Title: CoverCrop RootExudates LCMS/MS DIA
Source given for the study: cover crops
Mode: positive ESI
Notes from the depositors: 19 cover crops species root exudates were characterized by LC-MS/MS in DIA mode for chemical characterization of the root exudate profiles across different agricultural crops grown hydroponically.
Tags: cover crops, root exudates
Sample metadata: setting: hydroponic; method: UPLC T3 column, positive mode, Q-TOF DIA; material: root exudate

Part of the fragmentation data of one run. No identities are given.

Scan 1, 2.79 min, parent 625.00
84.961 16
97.029 8
114.091 7
126.055 22
127.039 31
134.061 10
141.055 12
144.068 68
145.050 13
146.061 9
159.065 28
162.055 9
201.048 15
213.067 8
226.145 69
227.146 8
231.077 9
244.156 15
249.088 15
251.104 7
260.104 8
261.131 67
267.098 12
275.110 12
279.094 17
300.096 7
307.103 21
315.192 100
316.195 14
321.119 13
406.208 8
477.244 54
478.248 10
519.168 26
533.185 11
613.196 9

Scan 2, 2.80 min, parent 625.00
84.960 11
97.029 7
111.046 6
126.055 20
127.039 23
141.056 8
144.068 52
145.050 9
159.065 22
201.046 9
213.067 7
226.144 55
227.148 7
231.078 6
244.154 8
249.088 10
251.104 6
261.131 53
267.096 9
271.082 6
275.110 12
279.094 12
300.098 5
307.103 15
315.192 100
316.195 15
321.118 9
375.128 9
406.207 6
442.208 5
477.244 60
478.248 13
479.176 5
519.169 30
533.186 12
613.199 7

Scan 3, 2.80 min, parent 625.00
84.960 11
97.029 7
114.092 7
126.055 20
127.040 28
141.057 9
144.066 48
145.049 10
159.065 22
201.047 11
213.067 6
226.144 59
227.147 8
231.077 8
244.154 8
249.088 9
251.102 7
261.131 63
262.135 6
267.096 7
275.110 17
279.093 13
307.103 15
315.191 100
316.194 12
321.118 10
375.127 11
406.207 8
442.207 7
477.244 57
478.246 11
499.143 6
519.168 41
520.170 7
533.184 14
613.199 7

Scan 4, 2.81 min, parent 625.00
84.960 16
111.045 9
126.056 28
127.039 33
136.062 9
141.056 13
144.068 76
145.051 16
159.065 28
201.048 17
213.066 9
217.103 9
226.144 85
227.148 10
244.153 13
249.088 12
261.131 92
262.135 10
267.096 12
273.095 9
275.110 32
279.094 18
307.102 21
315.192 100
316.195 13
321.118 16
331.101 9
375.125 11
406.208 9
442.207 9
477.245 56
478.248 13
519.169 58
520.175 11
533.184 18
613.197 11

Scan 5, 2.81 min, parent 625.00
84.960 15
126.055 31
127.039 34
136.063 16
141.056 13
144.068 78
145.050 16
159.065 33
162.043 13
201.047 15
213.067 9
226.144 89
227.146 10
231.078 10
244.155 14
249.087 12
251.104 9
261.131 100
262.132 10
267.097 13
273.094 9
275.110 32
279.094 21
281.098 11
307.104 23
315.192 69
321.118 13
375.127 9
406.206 14
442.207 12
477.244 35
495.146 9
519.168 52
520.174 10
533.185 16
613.199 10

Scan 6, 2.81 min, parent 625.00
84.960 15
97.029 9
126.055 30
127.040 37
136.063 15
141.055 12
144.068 81
145.051 14
159.065 33
162.042 13
201.047 15
213.067 9
226.144 91
227.147 12
231.078 10
244.154 15
249.086 10
251.102 9
261.131 100
262.135 12
267.097 12
275.110 22
277.130 8
279.094 18
281.100 12
307.102 19
315.191 32
321.119 14
406.207 12
442.209 13
477.243 16
479.177 9
499.144 9
519.168 32
533.184 10
613.199 9

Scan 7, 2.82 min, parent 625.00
84.960 16
97.030 9
114.093 8
126.055 31
127.040 31
136.063 13
141.056 12
144.068 81
145.051 14
159.065 26
162.043 12
201.048 14
213.068 9
226.145 89
227.148 11
231.077 9
244.155 15
249.086 10
251.103 9
261.132 100
262.136 12
267.097 13
275.110 12
277.129 9
279.094 18
281.101 12
307.103 19
315.192 18
321.118 12
406.208 13
420.224 9
442.208 13
479.174 7
499.145 8
519.168 18
613.198 9

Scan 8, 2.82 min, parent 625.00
84.960 14
111.045 8
114.092 8
126.055 31
127.040 29
136.063 9
141.055 8
143.073 6
144.068 76
145.049 11
159.066 25
201.047 14
213.066 7
226.144 84
227.147 11
231.077 8
244.156 13
249.087 10
251.102 8
253.071 6
261.131 100
262.136 11
267.098 12
277.128 8
279.095 16
284.116 7
307.102 19
315.193 8
321.118 13
391.158 7
406.207 10
420.223 10
442.206 11
499.144 8
519.169 7
613.196 8

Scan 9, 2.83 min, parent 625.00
84.960 9
97.029 5
108.045 5
114.092 6
115.054 4
120.081 4
126.055 22
127.039 21
141.055 8
143.073 5
144.068 67
145.051 9
159.066 19
201.047 10
213.067 6
226.144 70
227.148 8
231.077 7
244.155 10
249.088 7
251.101 6
253.071 5
261.131 100
262.135 11
267.096 11
277.130 9
279.094 12
284.114 6
307.102 13
321.118 9
406.207 6
420.223 14
442.207 11
479.175 5
499.144 6
613.196 7

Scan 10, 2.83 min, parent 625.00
84.960 7
97.030 4
114.091 5
115.054 4
126.055 17
127.040 18
141.056 7
143.073 5
144.068 52
145.050 6
159.065 14
201.048 9
213.067 4
226.144 54
227.148 7
231.078 6
244.155 9
249.088 6
251.101 4
253.070 4
261.131 100
262.135 11
267.098 8
277.130 10
279.095 9
284.114 8
307.103 10
319.152 4
321.118 7
391.158 5
406.206 4
420.223 14
442.207 8
479.175 4
499.145 5
613.197 6

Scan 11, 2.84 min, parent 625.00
84.960 7
111.045 3
114.091 4
115.055 4
126.055 16
127.040 13
141.055 5
143.073 5
144.070 49
145.049 5
159.065 12
201.048 6
213.068 4
226.144 49
227.148 7
231.078 7
244.155 7
249.088 6
251.102 4
253.073 3
259.120 4
261.131 100
262.135 10
267.097 5
277.130 13
279.095 7
284.114 8
307.103 8
319.152 5
321.119 6
406.208 4
420.222 12
442.207 8
479.178 3
499.143 4
613.197 5

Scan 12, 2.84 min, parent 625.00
84.960 7
97.029 3
114.091 5
115.055 4
126.055 16
127.040 13
141.056 5
143.073 5
144.070 52
145.050 5
159.065 11
201.047 6
213.067 4
217.099 3
226.144 47
227.148 6
231.077 7
244.154 7
249.086 5
259.119 5
261.132 100
262.135 11
267.097 6
277.129 16
279.094 8
284.114 10
307.102 8
315.192 4
319.150 6
321.119 6
391.158 4
420.223 10
442.207 12
479.178 4
499.144 4
613.198 4

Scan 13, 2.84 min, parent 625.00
84.960 10
111.044 5
114.091 7
115.054 8
126.055 25
127.040 18
141.055 6
143.073 9
144.071 77
145.050 8
159.065 15
201.048 10
213.067 5
226.144 68
227.147 9
231.076 6
244.154 8
249.086 5
251.103 5
259.118 6
261.131 100
262.135 10
267.096 8
277.129 20
279.095 10
284.115 12
307.104 12
315.192 7
319.151 7
321.118 8
391.157 6
406.206 5
420.222 11
442.208 27
499.144 5
613.197 5

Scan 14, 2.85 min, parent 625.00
84.960 12
114.092 12
115.054 9
126.055 33
127.039 21
127.047 8
141.055 9
143.073 12
144.070 100
145.050 11
159.066 22
198.077 9
201.047 12
213.067 8
226.144 89
227.148 12
231.077 8
244.154 9
249.088 8
251.104 9
261.132 84
262.135 8
267.097 9
277.129 19
279.094 14
284.114 12
307.102 15
315.191 10
319.147 7
321.118 10
391.157 10
406.208 7
420.223 10
442.207 52
443.210 10
499.143 8

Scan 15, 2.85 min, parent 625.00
84.960 13
114.091 11
115.054 8
120.082 6
126.055 34
127.040 20
141.056 9
143.073 9
144.070 100
145.051 11
159.065 18
198.077 6
201.047 10
213.067 7
226.144 99
227.147 11
231.078 6
244.156 12
249.088 11
251.104 7
261.132 41
267.097 7
277.130 11
279.093 12
281.148 6
284.114 6
307.103 13
315.192 11
321.117 10
391.158 10
406.209 7
420.224 7
442.208 45
443.210 9
479.174 6
613.199 6

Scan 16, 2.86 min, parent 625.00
84.960 11
97.029 5
98.061 5
108.045 5
114.092 8
115.054 6
120.081 5
126.055 35
127.040 19
141.056 7
143.072 5
144.068 91
145.049 7
159.065 18
201.047 10
213.067 6
226.144 100
227.148 14
244.154 7
249.087 6
251.102 6
261.131 17
267.093 6
277.129 5
279.095 10
281.148 5
307.102 12
315.191 10
321.119 10
391.158 11
406.207 5
420.223 5
442.208 29
443.211 5
499.143 5
613.199 5

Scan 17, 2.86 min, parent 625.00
84.960 8
86.024 4
97.029 4
98.060 5
108.045 4
114.092 4
115.055 4
120.081 4
126.055 36
127.040 15
141.054 5
144.067 83
145.050 6
145.069 5
159.065 13
201.047 8
213.066 5
226.144 100
227.147 14
244.154 6
249.088 6
251.102 5
253.072 4
261.131 6
267.096 4
279.094 9
281.149 4
307.102 9
315.192 13
321.118 7
391.158 9
420.224 4
442.208 13
479.177 4
499.145 5
613.199 5

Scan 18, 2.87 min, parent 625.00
84.960 6
86.025 4
98.060 4
108.046 4
111.045 3
114.092 3
120.082 4
126.055 33
127.040 11
141.055 4
144.066 77
145.049 3
145.070 5
159.065 10
201.047 6
213.069 4
219.149 3
226.144 100
227.147 13
244.156 4
249.087 4
251.102 4
261.159 3
267.097 3
272.151 3
279.095 6
279.169 3
281.148 3
307.103 7
315.192 15
321.118 5
391.158 7
442.209 5
479.176 3
499.142 3
613.200 4

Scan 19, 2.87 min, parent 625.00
84.960 5
86.024 5
98.061 4
108.044 2
111.045 2
120.082 3
126.055 34
127.040 9
141.055 3
144.066 79
145.050 3
145.069 5
159.066 10
201.048 5
213.067 4
219.150 4
226.144 100
227.147 13
237.160 2
244.154 3
249.087 4
251.102 3
261.160 4
271.082 2
272.150 3
279.095 5
279.170 4
281.148 3
297.182 4
307.103 5
315.192 20
316.194 2
321.119 4
391.158 6
479.175 2
613.197 3

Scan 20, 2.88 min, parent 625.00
84.960 5
86.025 5
98.060 4
108.045 3
111.046 2
120.081 4
126.055 32
127.039 8
141.055 3
144.066 77
145.051 4
145.069 5
159.065 7
201.048 5
213.065 3
219.150 3
226.144 100
227.147 13
231.079 2
244.155 3
249.088 4
251.102 3
261.160 4
267.099 2
272.150 3
279.094 5
279.171 4
281.148 2
297.181 3
303.141 2
307.102 4
315.192 18
316.195 3
321.120 4
391.158 6
613.198 3

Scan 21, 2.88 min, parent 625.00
80.050 2
84.960 5
86.024 5
98.060 4
108.045 3
111.045 2
120.082 3
126.055 31
127.038 7
127.045 3
141.054 3
144.066 77
145.049 3
145.069 5
159.066 7
201.047 5
213.067 4
219.149 3
226.144 100
227.147 12
244.155 2
249.087 4
251.102 4
261.160 4
272.150 3
279.093 5
279.172 3
281.148 5
297.183 3
303.140 2
307.102 6
315.191 16
316.195 3
321.118 4
391.158 7
613.199 3

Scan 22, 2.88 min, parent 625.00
84.960 7
86.024 5
98.061 4
108.046 3
114.092 4
120.082 4
126.055 30
127.039 12
141.057 6
144.066 76
145.049 4
145.070 3
158.095 4
159.065 10
201.047 6
213.067 6
219.150 3
226.144 100
227.148 13
231.077 3
244.155 4
249.087 5
251.101 6
261.160 4
267.097 3
279.093 9
279.171 3
281.148 9
303.141 4
307.102 8
309.099 4
315.191 15
321.116 6
391.157 11
479.176 3
613.199 3

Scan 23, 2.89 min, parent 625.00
84.960 11
97.029 4
114.091 5
115.054 5
120.081 5
126.055 30
127.039 18
141.055 7
144.066 74
145.050 6
145.070 7
146.060 5
158.097 6
159.065 16
201.047 9
213.067 8
221.080 5
226.144 100
227.148 13
244.155 5
245.100 4
249.087 7
251.102 7
267.098 6
271.080 4
279.094 10
281.147 17
303.139 6
307.102 11
309.098 5
315.192 12
321.118 8
391.157 18
411.140 4
479.175 5
613.200 5

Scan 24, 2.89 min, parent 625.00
84.960 18
97.029 7
111.045 8
114.092 10
115.054 9
126.055 34
127.039 35
141.055 12
144.066 85
145.051 15
146.060 9
158.097 17
159.065 32
201.048 20
213.067 18
221.081 9
226.144 100
227.147 13
244.151 7
245.099 8
249.087 15
251.100 11
253.071 7
267.099 8
279.093 22
281.147 29
303.140 15
307.102 23
309.098 14
315.192 12
321.118 12
391.158 38
411.138 9
499.141 9
579.190 12
613.200 12

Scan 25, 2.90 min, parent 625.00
84.960 36
97.028 13
111.045 15
114.093 16
115.054 19
120.081 13
126.055 29
127.039 56
141.055 24
143.072 17
144.066 69
145.050 25
146.060 15
158.096 32
159.065 52
201.047 36
213.067 32
221.082 18
226.144 100
244.154 15
245.101 17
249.088 25
251.103 26
253.071 14
267.096 19
279.093 38
281.147 38
303.142 25
307.102 40
309.097 33
321.118 24
391.157 71
479.175 16
499.144 13
579.191 21
613.200 20

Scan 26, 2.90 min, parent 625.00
84.960 43
91.055 15
115.054 26
120.082 15
126.055 22
127.039 62
141.055 25
143.073 19
144.066 53
145.050 30
146.058 16
158.096 53
159.065 63
175.062 16
201.047 44
213.068 37
221.082 34
226.144 66
231.078 17
244.155 17
245.100 24
249.086 31
251.101 30
267.096 16
279.094 45
281.148 34
303.141 30
307.102 42
309.096 73
321.117 24
391.156 100
411.138 17
479.176 18
499.143 15
579.192 28
613.197 23

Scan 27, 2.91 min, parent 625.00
84.960 38
91.054 20
97.029 21
111.044 17
115.055 33
120.081 17
126.056 18
127.039 72
141.055 31
143.072 25
144.067 30
145.050 34
158.097 75
159.065 69
190.123 21
201.048 45
213.067 40
221.081 34
226.144 42
244.154 19
245.100 23
249.088 36
251.102 32
267.098 18
279.093 47
281.146 24
303.140 32
307.102 51
309.097 92
321.117 30
391.157 100
411.139 19
479.177 19
499.145 17
579.191 30
613.198 20

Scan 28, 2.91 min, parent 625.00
84.960 38
91.055 14
97.028 14
111.044 14
115.054 23
120.082 15
126.055 14
127.039 65
141.055 24
143.071 19
144.066 23
145.049 25
158.096 66
159.065 53
190.123 18
201.046 37
204.066 14
213.066 37
221.082 29
226.144 23
244.155 19
245.100 23
249.088 31
251.102 25
267.095 15
273.096 15
279.094 43
303.139 30
307.102 38
309.097 75
321.118 24
391.157 100
411.138 17
479.173 15
579.193 27
613.196 20

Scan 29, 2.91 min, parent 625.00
84.960 33
96.044 14
97.029 13
115.054 24
120.081 13
127.039 51
141.055 22
143.072 18
145.051 22
146.060 15
158.097 66
159.065 48
190.123 22
201.046 33
204.066 16
213.067 35
221.081 18
226.145 17
244.154 16
245.099 21
249.088 30
251.101 23
253.070 14
267.096 13
271.081 13
279.093 40
303.140 30
307.102 33
309.096 42
321.118 24
391.158 100
392.161 14
411.140 15
479.177 14
579.188 22
613.198 14

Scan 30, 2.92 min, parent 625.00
84.960 35
96.044 16
97.029 12
115.056 26
127.039 53
130.066 13
141.054 20
143.073 21
145.049 22
146.061 14
158.096 67
159.065 42
175.064 17
190.124 22
201.047 31
204.067 14
213.067 33
221.080 12
244.155 19
245.101 21
249.088 30
251.102 23
253.071 12
267.096 14
271.080 14
279.094 34
303.140 29
307.102 32
309.099 32
321.120 22
391.157 100
392.158 15
411.139 14
479.175 13
579.189 25
613.198 14

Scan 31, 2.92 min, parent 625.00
84.960 31
86.097 12
91.055 14
96.045 23
97.030 15
111.045 13
115.054 26
120.081 11
127.039 51
141.055 22
143.073 19
144.066 11
145.050 25
158.096 64
159.065 45
175.062 14
190.123 20
201.047 31
204.067 12
213.066 28
244.154 16
245.101 21
249.087 28
251.102 22
253.072 12
279.093 34
303.141 36
307.102 35
309.097 13
321.120 22
391.157 100
392.161 15
411.137 16
479.178 12
579.191 19
613.200 15

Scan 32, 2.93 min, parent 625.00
84.960 32
86.097 10
91.055 10
96.045 23
97.029 13
111.044 11
115.054 25
127.039 49
141.056 18
143.073 23
145.050 22
146.060 14
158.096 64
159.065 40
175.063 21
190.123 17
201.047 28
213.066 31
226.146 11
244.155 14
245.100 21
249.088 26
251.103 24
253.072 12
271.081 12
279.094 30
303.141 34
307.103 34
321.116 19
391.157 100
392.162 14
411.140 17
452.120 11
479.172 10
579.188 11
613.194 12

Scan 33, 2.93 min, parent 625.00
84.960 29
91.055 13
96.044 18
97.029 10
111.045 10
115.055 24
120.081 11
127.039 44
130.065 10
141.055 18
143.073 22
144.066 10
145.050 20
146.059 15
158.096 65
159.064 35
175.063 18
190.123 13
201.047 26
213.065 22
244.155 13
245.100 21
249.088 21
251.101 25
253.072 11
279.095 27
303.140 33
307.102 29
319.138 9
321.120 21
391.157 100
392.161 14
393.249 9
411.140 11
479.175 9
613.199 16

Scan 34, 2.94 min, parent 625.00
84.960 26
91.054 12
96.045 14
97.029 8
115.054 24
127.039 40
141.056 16
142.065 9
143.072 22
145.050 17
146.059 11
157.089 8
158.096 67
159.065 29
175.063 15
184.134 9
201.047 22
213.067 25
226.145 9
244.153 11
245.101 18
249.088 18
251.102 21
253.071 9
271.084 10
279.095 29
303.141 31
307.102 26
319.137 9
321.118 14
391.158 100
392.160 13
411.139 11
432.184 9
479.178 8
613.197 14

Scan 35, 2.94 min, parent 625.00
84.960 25
91.055 12
96.045 10
111.044 9
115.054 26
120.081 10
127.040 37
130.065 8
141.054 14
142.066 10
143.073 25
145.051 19
146.060 11
158.096 72
159.065 31
175.063 11
184.134 8
201.047 25
213.068 25
231.080 8
244.155 15
245.101 21
249.087 19
251.103 22
271.082 8
279.094 30
303.140 35
307.103 27
319.137 10
321.119 16
391.157 100
392.159 14
393.247 9
411.141 11
479.177 8
613.199 13

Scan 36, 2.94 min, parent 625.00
84.960 24
91.054 11
97.030 11
111.045 8
115.055 24
127.039 34
130.066 9
141.056 13
143.073 19
145.050 15
146.060 8
158.096 56
159.065 26
166.123 8
184.135 9
201.046 21
213.067 22
244.154 11
245.099 17
249.087 17
251.102 20
253.071 8
271.082 8
279.093 26
294.098 9
303.141 29
307.102 19
319.136 9
321.117 13
391.157 100
392.161 14
393.247 8
411.140 10
420.223 8
479.175 8
613.200 9

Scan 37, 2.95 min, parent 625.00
84.960 20
91.055 8
97.029 7
111.044 8
115.055 23
120.082 7
127.039 33
130.064 8
141.056 13
142.065 8
143.073 13
145.050 17
158.096 36
159.066 25
184.134 7
201.047 20
213.067 18
226.145 7
244.154 14
245.100 20
249.088 16
251.103 19
279.095 22
281.147 9
303.141 27
307.103 20
319.136 8
321.119 14
391.158 100
392.161 13
393.249 9
411.138 11
469.097 9
476.215 9
479.176 7
613.199 10

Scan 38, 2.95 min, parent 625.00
84.960 18
91.056 10
97.029 8
111.044 7
115.054 19
120.082 7
127.039 27
141.056 10
142.066 8
143.074 10
145.049 13
158.096 27
159.065 24
170.060 8
184.134 8
201.048 19
202.143 8
213.067 18
244.154 15
245.100 17
249.088 15
251.103 17
279.094 19
281.146 7
294.096 7
303.141 28
307.102 20
319.135 9
321.119 12
391.157 100
392.161 13
393.248 11
411.140 8
469.095 14
476.214 10
613.200 10

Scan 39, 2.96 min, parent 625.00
84.960 18
91.055 8
111.046 8
115.054 18
120.081 7
127.040 27
141.055 12
143.074 8
145.050 12
158.097 20
159.065 22
166.123 7
170.060 7
184.134 8
201.048 18
202.144 9
213.067 17
244.155 16
245.101 19
249.087 15
251.103 16
279.093 21
281.147 8
294.098 8
303.142 25
307.103 21
319.137 9
321.116 10
345.200 8
391.157 100
392.160 14
393.246 13
411.139 9
469.097 17
476.214 11
613.197 8

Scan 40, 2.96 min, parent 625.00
84.960 19
91.054 9
97.029 6
115.054 13
120.081 9
127.039 29
130.066 7
141.056 11
145.050 13
158.097 12
159.066 23
166.123 9
184.133 9
201.047 16
202.144 9
213.066 17
226.144 6
244.156 13
245.099 18
249.089 15
251.102 18
279.094 18
303.141 21
307.103 19
319.137 8
321.119 10
345.202 8
391.157 100
392.160 14
393.247 12
411.140 9
469.096 10
476.213 6
479.176 7
499.145 7
613.199 10
